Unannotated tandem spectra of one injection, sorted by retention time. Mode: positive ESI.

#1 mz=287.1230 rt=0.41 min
70.0654 (91)  72.0811 (20)  84.0809 (61)  86.0965 (22)  114.0663 (20)  116.0706 (86)  129.1022 (70)  166.0499 (100)  171.1127 (27)  175.1190 (33)  182.0812 (37)  184.0966 (34)  209.0921 (37)  210.0761 (97)  223.1074 (22)  224.0913 (34)  225.0869 (36)  227.1026 (50)  234.0760 (39)  241.1180 (48)  252.0863 (95)  287.1260 (52)

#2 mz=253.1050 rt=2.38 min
56.9652 (3)  69.0702 (3)  81.0699 (4)  84.0809 (7)  93.0698 (3)  95.0854 (5)  104.1071 (7)  105.0698 (3)  107.0854 (4)  109.1011 (3)  119.0852 (4)  120.0810 (6)  121.0645 (3)  133.1011 (3)  136.0753 (3)  147.1162 (3)  194.0812 (3)  217.1210 (4)  235.1078 (3)  235.1328 (4)  236.0914 (3)  253.1044 (100)

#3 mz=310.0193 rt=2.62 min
57.0340 (3)  81.0700 (6)  84.0808 (4)  93.0700 (3)  95.0492 (3)  99.0804 (9)  107.0491 (16)  109.0647 (4)  127.0750 (3)  145.0648 (6)  221.0964 (8)  228.0478 (100)  229.0541 (36)  230.0587 (4)  237.0909 (5)  247.0751 (45)  249.0906 (7)  265.0856 (19)  267.1012 (3)  291.1948 (6)  293.0802 (9)  310.0195 (25)

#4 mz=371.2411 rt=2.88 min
70.0654 (3)  81.0702 (4)  84.0809 (4)  86.0966 (3)  93.0699 (4)  95.0856 (4)  105.0701 (3)  107.0856 (3)  109.1012 (5)  119.0855 (2)  121.1009 (3)  123.1167 (4)  133.1012 (3)  145.1013 (4)  147.1172 (3)  159.1171 (2)  211.1480 (3)  299.1996 (3)  317.1822 (3)  317.2133 (3)  353.2516 (3)  371.2430 (100)

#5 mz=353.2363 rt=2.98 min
69.0702 (47)  74.0716 (44)  81.0700 (78)  84.0809 (48)  93.0698 (56)  95.0857 (64)  107.0856 (56)  109.1012 (75)  119.0855 (47)  121.1011 (64)  123.1169 (67)  131.0854 (37)  133.1011 (50)  137.0961 (38)  145.1013 (40)  147.1171 (43)  159.1170 (41)  211.1480 (39)  316.2269 (100)  317.2126 (40)  334.2385 (85)  335.2311 (85)

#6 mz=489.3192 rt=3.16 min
81.0700 (54)  84.0810 (54)  93.0700 (51)  95.0855 (67)  105.0698 (60)  107.0856 (69)  110.0712 (56)  119.0856 (68)  121.1011 (75)  131.0854 (46)  133.1011 (75)  145.1013 (80)  147.1167 (70)  156.0770 (50)  157.1011 (59)  159.1169 (100)  161.1323 (49)  171.1172 (42)  173.1325 (78)  185.1323 (51)  187.1482 (42)  189.1277 (59)

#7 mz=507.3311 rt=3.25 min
81.0700 (61)  93.0698 (62)  95.0854 (78)  105.0699 (60)  107.0855 (79)  109.1013 (59)  119.0856 (86)  121.1011 (62)  133.1012 (87)  145.1012 (82)  147.1173 (66)  157.1013 (61)  159.1168 (94)  161.0958 (58)  161.1325 (86)  171.1166 (79)  173.1324 (100)  177.1269 (57)  185.1322 (72)  189.1273 (70)  191.1433 (77)  199.1480 (56)

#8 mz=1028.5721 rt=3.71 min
213.1641 (3)  337.2524 (4)  355.2633 (100)  356.2668 (22)  373.2737 (84)  374.2777 (19)  391.2846 (4)  408.3106 (16)  409.3155 (4)

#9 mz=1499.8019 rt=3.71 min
337.2527 (4)  355.2633 (100)  356.2666 (17)  373.2737 (92)  374.2771 (14)  391.2842 (4)  408.3104 (12)  413.2667 (3)

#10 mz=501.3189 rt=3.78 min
59.0496 (71)  81.0701 (61)  93.0699 (55)  95.0856 (95)  105.0698 (49)  107.0855 (70)  109.1012 (59)  110.0714 (55)  117.0545 (100)  119.0856 (67)  121.1011 (84)  133.1010 (70)  145.1012 (81)  147.1168 (77)  157.1009 (44)  159.1170 (91)  161.1329 (54)  171.1167 (51)  173.1322 (74)  175.1477 (63)  185.1324 (60)  187.1480 (68)

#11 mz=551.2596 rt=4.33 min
95.0854 (4)  109.1011 (3)  133.1011 (3)  453.2976 (100)  454.3005 (34)  471.3079 (77)  472.3116 (29)  511.3053 (8)

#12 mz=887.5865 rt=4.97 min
415.2820 (11)  495.3083 (100)  496.3115 (28)

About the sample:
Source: Mus musculus
Instrument: Q Exactive
Preparation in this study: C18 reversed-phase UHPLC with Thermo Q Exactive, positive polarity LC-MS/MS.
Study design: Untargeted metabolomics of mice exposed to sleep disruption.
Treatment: sleep disruption (group not specified)
Method: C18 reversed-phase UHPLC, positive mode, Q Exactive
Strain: C57BL/6N
Title: ONR MouseStudy
Repository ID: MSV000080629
